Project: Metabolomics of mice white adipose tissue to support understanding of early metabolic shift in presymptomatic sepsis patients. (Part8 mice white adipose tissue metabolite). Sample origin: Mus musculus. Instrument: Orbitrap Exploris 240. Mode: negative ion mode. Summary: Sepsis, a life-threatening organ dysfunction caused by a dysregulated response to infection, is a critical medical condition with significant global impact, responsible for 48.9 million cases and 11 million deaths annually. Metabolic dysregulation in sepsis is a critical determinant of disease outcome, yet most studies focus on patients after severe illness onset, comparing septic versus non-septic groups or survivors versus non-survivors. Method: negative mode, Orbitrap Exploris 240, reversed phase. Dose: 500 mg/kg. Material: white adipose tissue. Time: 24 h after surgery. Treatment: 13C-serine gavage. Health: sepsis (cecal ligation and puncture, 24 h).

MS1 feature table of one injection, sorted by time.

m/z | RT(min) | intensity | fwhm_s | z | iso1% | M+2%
406.002 | 2.47 | 6.2e4 | 5 | 1 | 26 | -
157.931 | 2.47 | 5.3e4 | 7 | - | - | -
394.964 | 2.47 | 5.1e4 | 5 | - | - | -
359.996 | 2.49 | 3.4e5 | 4 | 1 | 16 | 15
666.072 | 2.49 | 1.6e5 | 4 | - | - | -
667.079 | 2.49 | 1.5e5 | 4 | 1 | 51 | 38
343.995 | 2.49 | 8.7e4 | 7 | 1 | 16 | -
613.160 | 2.49 | 8.6e4 | 4 | 1 | 34 | 23
175.942 | 2.49 | 7.5e4 | 5 | - | - | -
185.947 | 2.49 | 7.1e4 | 5 | - | - | -
505.926 | 2.49 | 7.0e4 | 5 | 1 | 23 | 20
272.089 | 2.49 | 6.2e4 | 4 | - | - | -
258.182 | 2.49 | 5.9e4 | 4 | - | - | -
395.972 | 2.49 | 5.8e4 | 4 | - | - | -
339.838 | 2.51 | 7.2e4 | 6 | - | - | -
144.923 | 2.54 | 2.2e5 | 5 | - | - | -
173.926 | 2.54 | 1.6e5 | 8 | - | - | -
119.907 | 2.54 | 1.3e5 | 4 | - | - | -
85.947 | 2.54 | 1.3e5 | 5 | - | - | -
171.947 | 2.54 | 1.2e5 | 3 | - | - | -
101.934 | 2.54 | 8.4e4 | 4 | - | - | -
201.957 | 2.54 | 7.9e4 | 5 | - | - | -
115.921 | 2.54 | 7.5e4 | 4 | - | - | -
133.907 | 2.54 | 7.3e4 | 3 | - | - | -
99.926 | 2.54 | 6.7e4 | 5 | - | - | -
134.895 | 2.54 | 6.2e4 | 5 | - | - | -
163.897 | 2.54 | 5.6e4 | 5 | - | - | -
111.020 | 2.55 | 2.5e5 | 4 | - | - | -
197.808 | 2.55 | 1.2e5 | 29 | - | - | -
195.811 | 2.55 | 9.5e4 | 35 | - | - | -
199.805 | 2.55 | 5.2e4 | 50 | - | - | -
257.819 | 2.56 | 8.7e4 | 40 | - | - | -
231.871 | 2.56 | 8.2e4 | 91 | - | - | -
100.934 | 2.57 | 3.9e5 | 3 | - | - | -
102.934 | 2.59 | 7.3e4 | 10 | - | - | -
306.050 | 2.60 | 5.9e4 | 6 | - | - | -
272.958 | 2.62 | 2.1e5 | 4 | 1 | 10 | 9
288.877 | 2.62 | 1.5e5 | 4 | - | - | -
290.874 | 2.62 | 1.4e5 | 4 | - | - | -
218.939 | 2.62 | 8.8e4 | 6 | - | - | -
298.906 | 2.62 | 8.7e4 | 4 | - | - | -
300.903 | 2.62 | 5.9e4 | 4 | - | - | -
262.929 | 2.64 | 3.8e5 | 4 | 1 | 7 | 30
252.900 | 2.64 | 3.4e5 | 4 | 1 | 5 | 63
68.996 | 2.64 | 3.4e5 | 17 | - | - | -
219.845 | 2.64 | 1.9e5 | 80 | - | - | -
228.968 | 2.64 | 1.1e5 | 4 | - | - | -
227.960 | 2.64 | 7.2e4 | 4 | - | - | -
217.931 | 2.64 | 6.5e4 | 4 | - | - | -
262.015 | 2.64 | 5.8e4 | 4 | - | - | -
258.182 | 2.72 | 2.7e5 | 5 | 1 | 11 | -
134.988 | 2.74 | 8.8e4 | 122 | - | - | -
102.934 | 2.74 | 7.3e4 | 12 | - | - | -
133.907 | 2.78 | 1.0e5 | 17 | - | - | -
267.146 | 2.78 | 6.4e4 | 5 | - | - | -
123.902 | 2.82 | 1.5e5 | 21 | - | - | -
213.873 | 2.86 | 1.1e5 | 77 | - | - | -
133.907 | 2.86 | 1.0e5 | 20 | - | - | -
287.926 | 2.86 | 8.5e4 | 5 | - | - | -
102.949 | 2.88 | 2.4e5 | 6 | - | - | -
322.045 | 2.90 | 1.9e5 | 5 | 1 | 11 | -
220.909 | 2.90 | 5.3e4 | 80 | - | - | -
143.884 | 2.94 | 9.0e4 | 76 | - | - | -
263.071 | 2.97 | 7.6e4 | 4 | - | - | -
453.786 | 2.97 | 6.0e4 | 77 | - | - | -
68.996 | 3.07 | 3.3e5 | 15 | - | - | -
332.031 | 3.08 | 1.2e5 | 5 | 1 | 9 | -
322.002 | 3.08 | 1.1e5 | 5 | - | - | -
102.934 | 3.08 | 7.5e4 | 10 | - | - | -
311.974 | 3.10 | 9.0e4 | 6 | - | - | -
313.971 | 3.10 | 6.6e4 | 5 | - | - | -
145.941 | 3.11 | 5.3e4 | 117 | - | - | -
102.949 | 3.15 | 3.0e5 | 14 | - | - | -
656.715 | 3.15 | 1.0e5 | 42 | - | - | -
68.996 | 3.16 | 3.2e5 | 11 | - | - | -
116.929 | 3.20 | 2.5e5 | 67 | - | - | -
119.908 | 3.20 | 9.3e4 | 10 | - | - | -
163.847 | 3.21 | 2.2e5 | 49 | - | - | -
161.850 | 3.21 | 2.1e5 | 76 | - | - | -
219.863 | 3.21 | 1.9e5 | 78 | - | - | -
209.834 | 3.21 | 1.9e5 | 49 | - | - | -
133.907 | 3.21 | 9.7e4 | 8 | - | - | -
496.790 | 3.21 | 4.9e4 | 90 | - | - | -
145.881 | 3.22 | 6.0e4 | 49 | - | - | -
102.934 | 3.24 | 8.7e4 | 3 | - | - | -
322.045 | 3.24 | 7.9e4 | 5 | - | - | -
101.934 | 3.24 | 6.1e4 | 5 | - | - | -
155.910 | 3.25 | 5.6e4 | 79 | - | - | -
153.913 | 3.27 | 1.5e5 | 90 | - | - | -
242.887 | 3.29 | 6.4e4 | 78 | - | - | -
187.874 | 3.30 | 1.8e5 | 78 | - | - | -
123.878 | 3.30 | 9.9e4 | 76 | - | - | -
463.794 | 3.32 | 5.1e4 | 74 | - | - | -
68.996 | 3.34 | 3.7e5 | 14 | - | - | -
242.078 | 3.34 | 3.7e5 | 5 | 1 | 10 | -
102.949 | 3.34 | 3.0e5 | 13 | - | - | -
136.863 | 3.34 | 1.3e5 | 22 | - | - | -
366.943 | 3.34 | 8.6e4 | 6 | 1 | 11 | 65
387.001 | 3.34 | 8.0e4 | 5 | 1 | 15 | -
326.830 | 3.34 | 7.2e4 | 25 | - | - | -
376.972 | 3.34 | 6.1e4 | 5 | 1 | 15 | 32
276.102 | 3.34 | 4.9e4 | 5 | - | - | -
134.865 | 3.35 | 3.8e5 | 21 | - | - | -
229.874 | 3.35 | 2.1e5 | 91 | - | - | -
157.872 | 3.35 | 1.4e5 | 70 | - | - | -
126.881 | 3.35 | 1.2e5 | 10 | - | - | -
187.861 | 3.35 | 5.8e4 | 7 | - | - | -
339.838 | 3.35 | 5.4e4 | 6 | - | - | -
288.084 | 3.35 | 4.9e4 | 5 | - | - | -
221.842 | 3.37 | 1.3e5 | 80 | - | - | -
249.091 | 3.37 | 1.0e5 | 6 | 1 | 10 | -
100.934 | 3.41 | 2.4e5 | 8 | - | - | -
119.908 | 3.41 | 6.8e4 | 3 | - | - | -
133.907 | 3.42 | 1.0e5 | 12 | - | - | -
248.904 | 3.42 | 7.8e4 | 80 | - | - | -
145.941 | 3.42 | 5.2e4 | 37 | - | - | -
238.875 | 3.46 | 1.2e5 | 78 | - | - | -
226.900 | 3.46 | 6.8e4 | 79 | - | - | -
283.856 | 3.46 | 6.5e4 | 25 | - | - | -
165.844 | 3.47 | 7.6e4 | 25 | - | - | -
210.879 | 3.47 | 5.5e4 | 27 | - | - | -
199.899 | 3.49 | 1.8e5 | 90 | - | - | -
244.130 | 3.50 | 1.4e5 | 6 | 1 | 13 | -
155.874 | 3.51 | 2.0e5 | 70 | - | - | -
465.787 | 3.51 | 1.1e5 | 89 | - | - | -
338.859 | 3.51 | 7.5e4 | 87 | - | - | -
169.907 | 3.51 | 6.5e4 | 89 | - | - | -
163.941 | 3.52 | 2.1e5 | 121 | - | - | -
123.902 | 3.52 | 1.6e5 | 13 | - | - | -
133.907 | 3.54 | 9.7e4 | 16 | - | - | -
265.890 | 3.54 | 7.6e4 | 78 | - | - | -
352.854 | 3.54 | 6.8e4 | 78 | - | - | -
173.093 | 3.55 | 2.9e5 | 5 | 1 | 8 | -
129.867 | 3.55 | 1.5e5 | 78 | - | - | -
228.846 | 3.55 | 6.2e4 | 76 | - | - | -
203.104 | 3.55 | 5.3e4 | 5 | - | - | -
323.029 | 3.61 | 1.2e5 | 7 | 1 | 10 | -
100.934 | 3.62 | 3.8e5 | 5 | - | - | -
189.871 | 3.62 | 1.3e5 | 78 | - | - | -
293.885 | 3.62 | 9.7e4 | 78 | - | - | -
102.934 | 3.62 | 9.5e4 | 25 | - | - | -
119.908 | 3.62 | 9.0e4 | 5 | - | - | -
101.934 | 3.62 | 5.3e4 | 5 | - | - | -
303.913 | 3.66 | 7.2e4 | 79 | - | - | -
134.047 | 3.67 | 6.3e4 | 7 | - | - | -
498.785 | 3.70 | 5.0e4 | 74 | - | - | -
148.879 | 3.71 | 7.9e4 | 90 | - | - | -
301.915 | 3.76 | 5.2e4 | 6 | - | - | -
244.130 | 3.78 | 2.2e5 | 5 | 1 | 15 | -
335.050 | 3.78 | 1.8e5 | 4 | 1 | 12 | -
166.013 | 3.78 | 9.8e4 | 6 | - | - | -
122.000 | 3.78 | 8.1e4 | 6 | - | - | -
311.944 | 3.78 | 7.9e4 | 5 | - | - | -
266.946 | 3.78 | 7.5e4 | 5 | - | - | -
102.934 | 3.78 | 7.0e4 | 13 | - | - | -
312.952 | 3.79 | 8.0e4 | 6 | - | - | -
266.917 | 3.79 | 5.7e4 | 7 | - | - | -
430.887 | 3.79 | 5.0e4 | 5 | - | - | -
124.015 | 3.79 | 4.9e4 | 6 | - | - | -
281.014 | 3.80 | 1.1e5 | 6 | - | - | -
264.919 | 3.80 | 9.2e4 | 5 | - | - | -
264.981 | 3.84 | 2.0e5 | 4 | - | - | -
342.997 | 3.84 | 1.6e5 | 5 | - | - | -
126.881 | 3.84 | 1.5e5 | 4 | - | - | -
231.020 | 3.84 | 1.3e5 | 3 | - | - | -
433.948 | 3.84 | 1.2e5 | 4 | 1 | 24 | -
406.104 | 3.84 | 1.0e5 | 3 | - | - | -
254.952 | 3.84 | 8.7e4 | 5 | - | - | -
596.882 | 3.84 | 8.6e4 | 6 | 1 | 33 | -
389.003 | 3.84 | 7.9e4 | 4 | - | - | -
321.015 | 3.84 | 7.9e4 | 3 | - | - | -
474.092 | 3.84 | 7.7e4 | 3 | - | - | -
428.086 | 3.84 | 7.1e4 | 3 | - | - | -
316.109 | 3.84 | 6.8e4 | 3 | - | - | -
266.978 | 3.84 | 6.8e4 | 5 | - | - | -
284.025 | 3.84 | 6.7e4 | 4 | - | - | -
392.945 | 3.84 | 6.1e4 | 5 | - | - | -
220.991 | 3.84 | 6.1e4 | 3 | - | - | -
273.015 | 3.84 | 5.4e4 | 3 | - | - | -
287.987 | 3.84 | 5.1e4 | 4 | - | - | -
256.949 | 3.84 | 5.0e4 | 4 | - | - | -
276.018 | 3.85 | 2.0e5 | 5 | 1 | 7 | 15
265.989 | 3.85 | 9.3e4 | 3 | - | - | -
339.838 | 3.85 | 5.8e4 | 7 | - | - | -
183.848 | 3.85 | 5.5e4 | 6 | - | - | -
102.949 | 3.86 | 3.2e5 | 13 | - | - | -
346.056 | 3.86 | 9.4e4 | 6 | 1 | 10 | -
197.890 | 3.86 | 5.6e4 | 7 | - | - | -
303.893 | 3.87 | 7.1e4 | 5 | - | - | -
313.922 | 3.87 | 5.8e4 | 4 | - | - | -
100.934 | 3.93 | 2.5e5 | 5 | - | - | -
223.902 | 3.93 | 1.3e5 | 9 | - | - | -
252.916 | 3.93 | 7.2e4 | 9 | - | - | -
228.846 | 3.93 | 5.7e4 | 8 | - | - | -
102.934 | 3.95 | 7.0e4 | 5 | - | - | -
230.115 | 3.95 | 5.2e4 | 5 | - | - | -
511.793 | 3.96 | 1.3e5 | 88 | 1 | 28 | -
656.715 | 3.96 | 8.5e4 | 9 | 1 | 26 | 12
494.790 | 3.96 | 7.6e4 | 13 | - | - | -
275.919 | 3.97 | 7.0e4 | 89 | - | - | -
